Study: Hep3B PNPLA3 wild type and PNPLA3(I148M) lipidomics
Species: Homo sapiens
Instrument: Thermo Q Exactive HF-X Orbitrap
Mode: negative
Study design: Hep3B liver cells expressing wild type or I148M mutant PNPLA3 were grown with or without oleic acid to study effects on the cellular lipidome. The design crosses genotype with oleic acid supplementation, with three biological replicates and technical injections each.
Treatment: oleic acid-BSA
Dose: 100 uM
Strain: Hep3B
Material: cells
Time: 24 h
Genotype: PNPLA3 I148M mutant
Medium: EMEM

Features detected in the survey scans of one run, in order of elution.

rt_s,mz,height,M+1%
1403,714.624,1.1e5,-
1403,455.411,1.0e5,-
1403,296.893,7.1e4,-
1403,691.698,6.1e4,-
1403,685.589,5.7e4,-
1403,622.623,5.2e4,-
1403,497.458,5.1e4,-
1403,260.036,4.1e4,-
1403,569.495,4.0e4,-
1403,701.584,3.2e5,-
1403,727.601,1.2e5,-
1403,214.388,8.3e4,-
1403,204.970,7.8e4,-
1403,541.465,5.8e4,-
1403,539.505,5.6e4,-
1404,758.650,5.4e4,-
1404,681.616,4.8e4,-
1404,248.980,4.2e4,-
1404,723.627,4.0e4,-
1405,499.418,4.1e4,-
1406,649.512,5.9e4,-
1406,529.472,4.9e4,-
1406,599.508,4.5e4,-
1407,555.499,4.0e5,-
1409,244.901,2.0e5,-
1409,702.588,1.6e5,-
1412,711.654,5.0e4,-
1413,770.575,7.0e4,36
1413,777.634,1.2e5,-
1415,726.645,2.8e5,-
1415,611.563,2.1e5,-
1415,513.434,5.0e4,-
1415,830.593,4.3e4,-
1416,743.596,1.9e5,-
1416,639.594,1.5e5,-
1416,214.391,7.0e4,-
1417,443.373,4.6e4,-
1418,248.888,4.7e4,-
1418,248.949,4.2e4,-
1419,715.613,8.9e4,-
1419,471.387,5.1e4,-
1419,542.486,4.7e4,-
1420,710.650,1.4e5,-
1420,610.562,8.3e4,-
1421,556.502,1.8e5,-
1421,226.966,7.2e4,-
1421,743.632,4.3e4,-
1423,315.254,4.4e4,-
1425,812.586,4.8e4,-
1425,650.655,4.0e4,-
1426,762.601,2.3e5,-
1426,716.617,5.2e4,-
1427,500.439,1.5e5,-
1427,764.608,4.7e4,-
1430,513.452,1.3e5,-
1431,713.538,5.5e4,-
1433,655.571,4.0e4,-
1434,657.475,7.5e4,44
1436,815.605,1.6e5,-
1436,736.586,1.4e5,-
1436,629.443,5.5e4,-
1436,1017.837,5.2e4,77
1437,728.603,6.6e4,-
1438,714.845,4.0e4,-
1439,721.586,5.4e4,-
1439,248.891,4.2e4,-
1441,1011.871,1.0e5,-
1441,214.390,6.9e4,-
1442,744.599,1.1e5,-
1442,248.887,6.0e4,-
1442,703.591,5.3e4,-
1443,485.420,1.2e5,-
1443,637.590,7.1e4,41
1443,557.503,4.2e4,-
1444,383.353,6.4e4,-
1444,210.916,5.2e4,-
1445,248.972,2.0e5,-
1445,584.534,1.5e5,-
1445,695.656,8.9e4,-
1445,569.516,7.6e4,-
1445,691.698,4.2e4,-
1450,1095.853,1.2e5,-
1450,840.622,7.5e4,-
1450,677.544,6.0e4,-
1450,369.338,5.2e4,-
1451,795.588,5.6e4,53
1451,857.573,4.2e4,-
1452,1012.875,7.5e4,-
1452,742.633,7.1e4,-
1453,685.506,6.5e4,-
1454,248.972,1.8e5,-
1456,696.658,5.4e4,-
1457,597.547,6.1e4,38
1458,214.389,7.3e4,-
1459,499.436,3.7e5,-
1460,582.531,7.0e4,-
1460,732.625,5.3e4,-
1461,249.034,4.6e4,-
1462,486.423,4.8e4,-
1463,1028.870,2.3e5,41
1463,514.455,6.3e4,-
1464,213.911,7.0e4,-
1464,248.890,5.0e4,-
1465,794.633,1.6e5,-
1465,297.162,4.1e4,-
1466,839.619,1.1e5,-
1466,718.576,4.1e4,-
1467,719.587,1.3e5,-
1469,751.717,4.7e4,-
1470,1008.901,4.1e4,-
1473,625.578,4.4e4,-
1474,248.886,4.4e4,-
1475,469.426,4.1e4,-
1478,214.387,7.2e4,-
1479,249.030,4.5e4,-
1480,773.642,6.0e4,-
1482,299.259,4.2e4,-
1483,761.605,6.0e4,-
1483,1007.898,5.2e4,-
1483,795.635,4.0e4,-
1484,793.629,2.8e5,-
1484,778.638,6.0e4,-
1485,457.388,9.8e4,-
1485,1096.857,8.1e4,-
1487,737.581,1.2e5,51
1487,815.562,5.4e4,-
1488,735.582,2.9e5,-
1488,763.605,1.2e5,30
1488,720.590,7.3e4,-
1488,553.502,4.1e4,-
1489,798.606,3.7e5,-
1490,748.619,7.5e4,-
1492,612.566,1.0e5,-
1494,1079.859,4.3e4,-
1495,799.610,1.2e5,-
1495,811.582,1.0e5,-
1495,462.323,7.4e4,-
1495,841.627,4.7e4,-
1496,757.647,8.6e4,-
1496,717.611,4.3e4,-
1496,781.608,5.7e4,-
1496,277.145,4.7e4,-
1497,1044.857,4.1e4,-
1497,741.570,4.1e4,-
1498,583.531,3.0e5,-
1498,769.570,1.3e5,-
1498,229.937,5.6e4,-
1498,497.440,4.7e4,-
1498,621.476,4.5e4,-
1500,843.593,2.9e5,61
1500,1141.843,5.5e4,85
1501,236.930,3.3e5,-
1501,204.940,2.6e5,-
1501,233.930,2.5e5,-
1501,234.929,2.0e5,-
1501,238.932,1.8e5,-
1501,230.931,1.7e5,-
1501,202.939,1.6e5,-
1501,232.930,1.3e5,-
1501,206.942,1.2e5,-
1501,203.941,1.0e5,-
1501,201.940,4.6e4,-
1502,656.886,2.7e5,-
1502,604.872,2.1e5,-
1502,724.873,2.1e5,-
1502,582.880,2.0e5,10
1502,367.907,1.7e5,-
1502,672.860,1.7e5,-
1502,288.140,1.6e5,20
1502,740.847,1.0e5,-
1502,792.862,9.4e4,-
1502,371.901,9.3e4,-
1502,718.855,9.0e4,-
1502,435.894,7.6e4,-
1502,808.835,7.4e4,-
1502,216.981,6.4e4,-
1502,702.879,5.5e4,-
1502,786.844,5.3e4,-
1502,260.036,4.8e4,-
1502,860.849,4.8e4,-
1502,507.876,4.7e4,-
1502,506.982,4.4e4,-
1502,608.893,4.3e4,-
1502,503.882,4.0e4,-
1502,472.917,4.0e4,-
1502,692.855,4.0e4,-
1503,400.909,3.7e5,-
1503,446.906,3.5e5,-
1503,468.897,3.0e5,-
1503,299.919,2.7e5,12
1503,514.893,2.6e5,9
1503,536.884,2.3e5,-
1503,430.928,2.2e5,20
1503,498.916,1.6e5,28
1503,650.868,1.3e5,-
1503,394.892,1.2e5,-
1503,566.904,1.1e5,-
1503,530.867,8.3e4,-
1503,462.880,8.0e4,-
1503,634.891,7.9e4,27
